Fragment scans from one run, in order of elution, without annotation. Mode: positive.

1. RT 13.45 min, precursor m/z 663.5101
[
(383.1651, 828)
(439.2440, 2524)
(440.2721, 801)
(495.3102, 10000)
(496.3134, 2974)
(551.3752, 5498)
(552.3828, 1945)
(607.4409, 2969)
(609.4458, 850)
(663.5154, 1277)
]

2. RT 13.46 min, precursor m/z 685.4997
[
(132.9949, 86)
(441.2596, 67)
(495.3124, 74)
(496.3095, 128)
(497.3151, 108)
(553.3756, 82)
(609.4472, 85)
(664.5086, 55)
(665.5234, 91)
(685.5001, 10000)
]

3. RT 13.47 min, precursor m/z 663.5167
[
(383.1754, 1625)
(384.1951, 864)
(439.2361, 1724)
(495.3111, 10000)
(496.3125, 2539)
(551.3793, 6758)
(552.3835, 2247)
(607.4421, 3174)
(608.4477, 1704)
(609.4689, 1072)
]

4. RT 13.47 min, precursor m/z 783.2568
[
(223.0843, 1006)
(225.0766, 951)
(355.1061, 1284)
(357.1029, 2252)
(358.1031, 1039)
(359.0675, 989)
(361.0573, 1141)
(371.1341, 1090)
(781.2565, 10000)
(783.2620, 5488)
]

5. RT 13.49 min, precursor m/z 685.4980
[
(440.2507, 66)
(441.2536, 64)
(496.3172, 95)
(497.3175, 112)
(552.3882, 92)
(553.3961, 86)
(608.4420, 64)
(609.4654, 83)
(665.5062, 103)
(685.4973, 10000)
]

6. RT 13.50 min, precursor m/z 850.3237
[
(225.0656, 2568)
(285.0385, 2947)
(299.0934, 3313)
(355.0996, 10000)
(356.1035, 3032)
(357.1041, 4207)
(359.0651, 4016)
(371.1351, 3616)
(373.1331, 2092)
(429.1281, 4189)
]

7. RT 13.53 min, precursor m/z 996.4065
[
(285.0354, 1611)
(297.1099, 1440)
(299.0916, 3457)
(355.1020, 10000)
(356.1042, 3213)
(359.0627, 4565)
(371.1371, 5537)
(373.1263, 1353)
(429.1265, 3625)
(445.1579, 1438)
]

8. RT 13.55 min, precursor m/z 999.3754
[
(223.0852, 2128)
(225.0617, 1569)
(285.0340, 1593)
(299.0902, 4451)
(355.1031, 10000)
(356.0997, 3389)
(357.1001, 3035)
(359.0630, 3071)
(371.1345, 3679)
(429.1269, 3171)
]

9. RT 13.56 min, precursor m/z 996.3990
[
(297.1112, 1382)
(299.0883, 3086)
(355.1029, 10000)
(356.1015, 2280)
(357.1024, 1699)
(359.0634, 4780)
(371.1378, 4355)
(373.1247, 2712)
(429.1271, 3948)
(445.1671, 1735)
]

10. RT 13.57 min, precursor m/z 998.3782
[
(223.0807, 2600)
(299.0898, 3398)
(355.1033, 10000)
(356.1016, 5283)
(359.0575, 3284)
(371.1362, 6226)
(372.1368, 2512)
(373.1298, 2268)
(429.1263, 4343)
(430.1252, 2729)
]

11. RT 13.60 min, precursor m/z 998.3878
[
(223.0863, 2186)
(285.0362, 3071)
(299.0928, 2739)
(300.0944, 1693)
(355.1057, 10000)
(356.1087, 2583)
(357.1050, 2386)
(359.0640, 2847)
(371.1373, 4326)
(429.1236, 2866)
]

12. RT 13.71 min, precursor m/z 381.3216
[
(126.1047, 2002)
(178.1011, 1508)
(180.1160, 923)
(234.1349, 4397)
(236.1485, 1044)
(279.1960, 971)
(291.1972, 4492)
(336.2575, 9624)
(337.2435, 826)
(381.3198, 10000)
]

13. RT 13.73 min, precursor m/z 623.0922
[
(331.9837, 1297)
(333.9750, 1039)
(394.0160, 3202)
(414.0160, 1297)
(416.0132, 1388)
(456.0309, 1525)
(478.0339, 3641)
(540.0580, 10000)
(558.0573, 2184)
(623.0854, 6114)
]

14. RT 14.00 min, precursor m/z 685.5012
[
(147.0142, 625)
(158.9806, 1481)
(175.0503, 824)
(193.0154, 620)
(216.9434, 2725)
(218.9387, 787)
(226.9711, 2771)
(248.0166, 1060)
(489.3078, 577)
(685.4974, 10000)
]

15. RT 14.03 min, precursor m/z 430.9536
[
(158.9782, 10000)
(162.0592, 685)
(174.0095, 925)
(226.9695, 3420)
(292.2268, 795)
(297.1094, 658)
(371.1953, 1055)
(387.2372, 713)
(388.4146, 747)
(429.3688, 974)
]

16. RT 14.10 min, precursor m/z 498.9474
[
(124.0973, 416)
(158.9784, 6631)
(159.9832, 467)
(165.0110, 423)
(169.0172, 427)
(226.9733, 10000)
(227.9789, 1235)
(299.1804, 471)
(452.3138, 459)
(497.4243, 649)
]

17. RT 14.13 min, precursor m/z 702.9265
[
(158.9792, 1562)
(165.1024, 163)
(226.9725, 10000)
(227.9749, 419)
(228.9840, 140)
(247.1960, 131)
(294.9625, 476)
(362.9568, 1091)
(363.9493, 130)
(430.9543, 611)
]

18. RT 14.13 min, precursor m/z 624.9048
[
(158.9807, 1180)
(216.9414, 1331)
(218.9402, 743)
(226.9718, 3130)
(352.9270, 456)
(414.0167, 336)
(456.0346, 319)
(540.0585, 1323)
(622.0866, 10000)
(623.0922, 2629)
]

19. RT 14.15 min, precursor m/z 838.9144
[
(158.9774, 571)
(226.9720, 10000)
(227.9773, 409)
(294.9637, 1085)
(362.9601, 4880)
(363.9658, 473)
(430.9545, 3274)
(431.9598, 257)
(498.9501, 773)
(566.9332, 493)
]

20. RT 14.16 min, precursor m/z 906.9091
[
(158.9780, 525)
(226.9727, 10000)
(227.9806, 365)
(294.9656, 836)
(362.9606, 6255)
(363.9616, 432)
(430.9550, 4846)
(498.9499, 1494)
(566.9376, 1236)
(634.9321, 464)
]

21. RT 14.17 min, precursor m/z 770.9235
[
(158.9783, 1181)
(226.9718, 10000)
(227.9775, 382)
(294.9662, 793)
(362.9609, 5103)
(363.9635, 249)
(430.9522, 4175)
(498.9485, 956)
(566.9393, 710)
(634.9398, 238)
]

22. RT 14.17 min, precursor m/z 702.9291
[
(158.9787, 2157)
(159.9764, 112)
(226.9718, 10000)
(227.9777, 352)
(228.9813, 101)
(294.9682, 670)
(362.9575, 1544)
(363.9636, 109)
(430.9489, 869)
(498.9442, 118)
]

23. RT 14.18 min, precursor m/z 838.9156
[
(158.9773, 1061)
(226.9723, 10000)
(227.9763, 267)
(294.9657, 1279)
(362.9595, 3391)
(363.9606, 412)
(430.9564, 3381)
(431.9548, 218)
(498.9468, 671)
(566.9404, 453)
]

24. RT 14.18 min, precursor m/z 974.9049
[
(158.9761, 753)
(226.9726, 10000)
(227.9756, 699)
(294.9665, 999)
(362.9608, 6665)
(430.9540, 7300)
(498.9451, 2458)
(566.9368, 1960)
(634.9310, 1439)
(702.9316, 794)
]

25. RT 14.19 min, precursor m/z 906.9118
[
(158.9776, 1328)
(226.9710, 10000)
(227.9760, 614)
(294.9656, 1366)
(362.9597, 6436)
(430.9532, 5703)
(431.9578, 608)
(498.9471, 1814)
(566.9417, 1410)
(634.9362, 605)
]

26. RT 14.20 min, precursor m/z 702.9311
[
(158.9786, 2156)
(160.9793, 116)
(226.9720, 10000)
(227.9788, 313)
(294.9651, 355)
(362.9608, 1605)
(430.9531, 460)
(498.9547, 180)
]

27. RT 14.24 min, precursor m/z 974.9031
[
(121.0466, 659)
(158.9750, 1664)
(226.9724, 10000)
(242.9453, 769)
(294.9649, 1356)
(362.9570, 4043)
(430.9516, 7012)
(498.9452, 2876)
(566.9460, 1736)
(712.5563, 702)
]

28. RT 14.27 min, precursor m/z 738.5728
[
(120.9784, 3982)
(164.0227, 8179)
(575.5585, 6938)
(597.5430, 10000)
(598.5405, 3220)
(695.5292, 4304)
(696.5297, 3359)
(735.5402, 3867)
(736.5455, 3252)
(738.5797, 4165)
]

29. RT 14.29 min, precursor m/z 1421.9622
[
(157.0361, 346)
(704.4929, 230)
(727.5193, 199)
(995.7522, 199)
(1103.4020, 199)
(1144.4781, 233)
(1233.3330, 192)
(1247.9363, 192)
(1317.2407, 246)
(1421.9565, 10000)
]

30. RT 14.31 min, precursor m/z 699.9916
[
(184.1842, 2944)
(205.1387, 5259)
(212.1835, 7236)
(213.1837, 1398)
(341.2375, 10000)
(342.2419, 1813)
(454.3328, 5254)
(567.4258, 3560)
(568.4235, 1565)
(695.4984, 1455)
]

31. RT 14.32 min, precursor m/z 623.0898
[
(394.0102, 1218)
(414.0154, 1083)
(416.0139, 1164)
(456.0342, 1299)
(476.0358, 1439)
(478.0285, 2310)
(540.0571, 6930)
(541.0567, 1235)
(558.0693, 2203)
(623.0912, 10000)
]

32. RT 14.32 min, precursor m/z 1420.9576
[
(190.0336, 160)
(365.2626, 146)
(400.3557, 171)
(403.2222, 200)
(734.5273, 168)
(1177.8191, 247)
(1294.9253, 276)
(1295.9183, 343)
(1385.1969, 147)
(1420.9581, 10000)
]

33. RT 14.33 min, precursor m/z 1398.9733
[
(567.4278, 8403)
(695.4974, 5566)
(863.6016, 7183)
(864.6062, 4299)
(994.7049, 6846)
(995.7100, 4209)
(1176.8318, 8008)
(1177.8365, 4719)
(1293.9222, 10000)
(1294.9204, 7822)
]

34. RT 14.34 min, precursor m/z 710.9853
[
(120.9752, 3044)
(164.0224, 8130)
(184.1860, 2598)
(205.1357, 6167)
(212.1832, 10000)
(341.2361, 6543)
(454.3293, 5283)
(549.5258, 4258)
(571.5223, 5708)
(669.5099, 6069)
]

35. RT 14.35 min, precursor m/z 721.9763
[
(341.2467, 1057)
(454.3261, 800)
(577.5729, 4089)
(578.5744, 2295)
(678.4708, 745)
(710.4647, 832)
(713.4924, 734)
(718.9836, 958)
(719.4673, 1167)
(721.9752, 10000)
]

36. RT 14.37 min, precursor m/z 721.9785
[
(212.1848, 1414)
(341.2321, 1571)
(567.4351, 1171)
(576.5640, 972)
(577.5629, 3408)
(578.5764, 2988)
(619.9171, 702)
(718.9695, 869)
(719.4537, 1539)
(721.9725, 10000)
]

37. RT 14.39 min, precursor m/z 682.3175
[
(257.1430, 906)
(292.1219, 1009)
(400.1771, 769)
(456.1857, 730)
(631.7890, 923)
(651.2981, 1009)
(659.8122, 1396)
(660.3175, 1060)
(663.8111, 741)
(682.3231, 10000)
]

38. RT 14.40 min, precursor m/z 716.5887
[
(97.1135, 591)
(265.2836, 563)
(311.2824, 684)
(339.3228, 1174)
(341.2417, 1287)
(454.3399, 546)
(482.3205, 541)
(575.5541, 10000)
(576.5609, 4141)
(577.5780, 1409)
]

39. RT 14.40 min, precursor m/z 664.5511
[
(110.0810, 804)
(239.2571, 1138)
(254.2729, 1641)
(285.2738, 804)
(323.1558, 993)
(451.8152, 861)
(523.5181, 10000)
(524.5247, 5234)
(525.5217, 1722)
(622.0802, 1986)
]

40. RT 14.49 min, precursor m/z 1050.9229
[
(145.0641, 2678)
(163.0743, 3010)
(299.0774, 1738)
(325.1425, 10000)
(443.1420, 1920)
(479.1595, 6660)
(483.1891, 2284)
(641.2393, 3413)
(642.2422, 2114)
(803.2919, 2008)
]

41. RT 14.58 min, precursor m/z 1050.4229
[
(145.0626, 4192)
(163.0757, 4336)
(289.1161, 1163)
(317.0882, 2161)
(325.1432, 10000)
(326.1465, 1159)
(443.1290, 1249)
(479.1582, 4294)
(641.2209, 1957)
(803.2916, 1210)
]

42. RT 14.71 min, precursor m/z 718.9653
[
(341.2384, 798)
(539.8471, 792)
(548.8574, 1096)
(575.5540, 1328)
(613.4000, 783)
(666.4453, 1149)
(666.9440, 869)
(709.9640, 1022)
(710.4702, 828)
(718.9644, 10000)
]

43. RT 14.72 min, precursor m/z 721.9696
[
(622.0839, 1121)
(652.4368, 920)
(666.4478, 1102)
(675.4440, 943)
(675.9439, 1237)
(709.9600, 966)
(718.9648, 10000)
(719.4617, 7954)
(719.9658, 4963)
(721.9628, 1919)
]

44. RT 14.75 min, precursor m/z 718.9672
[
(341.2368, 939)
(454.3383, 851)
(548.8624, 1381)
(575.5590, 2115)
(652.4413, 1119)
(652.9464, 836)
(666.4457, 1306)
(709.9576, 1014)
(710.4623, 1140)
(718.9649, 10000)
]

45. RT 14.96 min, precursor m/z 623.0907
[
(331.9824, 1500)
(394.0071, 2123)
(414.0137, 1271)
(416.0124, 1187)
(456.0287, 1961)
(476.0377, 2079)
(478.0335, 4160)
(540.0575, 9340)
(558.0689, 2981)
(623.0905, 10000)
]

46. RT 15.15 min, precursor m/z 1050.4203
[
(145.0613, 2510)
(163.0736, 2028)
(299.0797, 3738)
(317.0948, 2900)
(325.1414, 10000)
(326.1445, 2120)
(479.1613, 2308)
(487.2209, 1420)
(641.2288, 2168)
(803.3037, 1960)
]

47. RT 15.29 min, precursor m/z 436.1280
[
(97.0279, 678)
(137.0746, 660)
(178.0885, 4839)
(179.0897, 1210)
(224.0975, 10000)
(266.9326, 770)
(327.1116, 684)
(346.8624, 757)
(390.2115, 666)
(403.8714, 703)
]

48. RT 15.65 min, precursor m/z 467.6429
[
(129.1111, 1292)
(130.1168, 925)
(152.0697, 3591)
(153.0706, 1595)
(178.0828, 917)
(190.0824, 2195)
(208.1026, 3691)
(234.0792, 1087)
(254.1116, 10000)
(386.1764, 1193)
]

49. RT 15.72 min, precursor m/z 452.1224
[
(136.0732, 472)
(152.0707, 1589)
(176.0736, 2825)
(192.0701, 950)
(194.0853, 7393)
(195.0851, 1215)
(204.0687, 1372)
(222.0826, 4980)
(240.0944, 10000)
(241.1020, 678)
]

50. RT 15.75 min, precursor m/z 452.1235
[
(152.0710, 736)
(176.0739, 4092)
(177.0806, 405)
(192.0714, 430)
(194.0842, 6157)
(195.0845, 636)
(204.0703, 1514)
(222.0830, 3218)
(240.0932, 10000)
(241.1001, 916)
]

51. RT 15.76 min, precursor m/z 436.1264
[
(178.0873, 10000)
(179.0872, 1484)
(206.0793, 682)
(224.0980, 8369)
(225.1046, 635)
(240.0939, 776)
(270.9977, 619)
(308.1356, 619)
(368.0219, 598)
(390.2216, 640)
]

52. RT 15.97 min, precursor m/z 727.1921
[
(135.0406, 207)
(152.0699, 10000)
(153.0727, 1003)
(229.0879, 184)
(323.1371, 184)
(346.0852, 195)
(364.0992, 4077)
(365.1027, 466)
(518.9572, 170)
(639.3157, 181)
]

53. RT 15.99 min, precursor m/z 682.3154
[
(145.0715, 851)
(152.0726, 1951)
(201.1373, 870)
(364.0988, 807)
(515.2632, 795)
(537.2497, 845)
(622.0823, 10000)
(623.0789, 1019)
(660.2989, 1329)
(682.3232, 5752)
]

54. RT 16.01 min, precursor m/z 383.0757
[
(98.0326, 632)
(120.9783, 718)
(152.0697, 10000)
(153.0733, 1205)
(174.0531, 2328)
(288.0035, 3210)
(294.1759, 637)
(306.0208, 6328)
(353.9918, 627)
(381.1629, 1100)
]

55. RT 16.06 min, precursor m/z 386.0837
[
(119.0196, 1141)
(129.1204, 811)
(152.0706, 10000)
(153.0583, 1343)
(174.0227, 1407)
(174.0533, 3689)
(288.0067, 1185)
(306.0201, 2233)
(324.0234, 1428)
(333.0450, 826)
]

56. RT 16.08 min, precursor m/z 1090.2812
[
(152.0695, 4822)
(364.0987, 10000)
(364.2179, 224)
(365.1039, 1766)
(366.1038, 403)
(386.0893, 390)
(727.1856, 2864)
(728.1934, 918)
(729.2069, 490)
(765.1483, 353)
]

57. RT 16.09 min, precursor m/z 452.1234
[
(152.0690, 4595)
(176.0724, 3406)
(194.0846, 6567)
(222.0823, 5454)
(240.0945, 10000)
(241.0904, 1030)
(302.9809, 1353)
(303.9821, 7891)
(320.9872, 1360)
(321.9943, 4355)
]

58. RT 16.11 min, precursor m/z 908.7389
[
(152.0698, 4331)
(153.0732, 310)
(364.0990, 10000)
(365.0956, 1002)
(366.1118, 457)
(386.0779, 379)
(727.1932, 3611)
(728.1871, 1312)
(729.2050, 500)
(765.1582, 356)
]

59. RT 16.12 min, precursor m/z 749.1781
[
(120.0930, 723)
(152.0697, 10000)
(174.0527, 2717)
(306.1004, 858)
(314.1358, 764)
(364.0948, 3330)
(386.0841, 7080)
(438.0591, 743)
(554.1074, 905)
(622.0919, 1527)
]

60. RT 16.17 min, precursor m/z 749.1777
[
(119.0216, 1791)
(152.0703, 9902)
(153.0720, 1798)
(174.0535, 3867)
(182.0969, 991)
(256.1151, 998)
(364.0916, 2472)
(386.0832, 10000)
(420.0561, 2457)
(438.0847, 1035)
]

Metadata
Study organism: Colostethus panamansis
Instrument: maXis
Setting: ventral skin
Extract: ethyl acetate
Medium: R2A broth
Project: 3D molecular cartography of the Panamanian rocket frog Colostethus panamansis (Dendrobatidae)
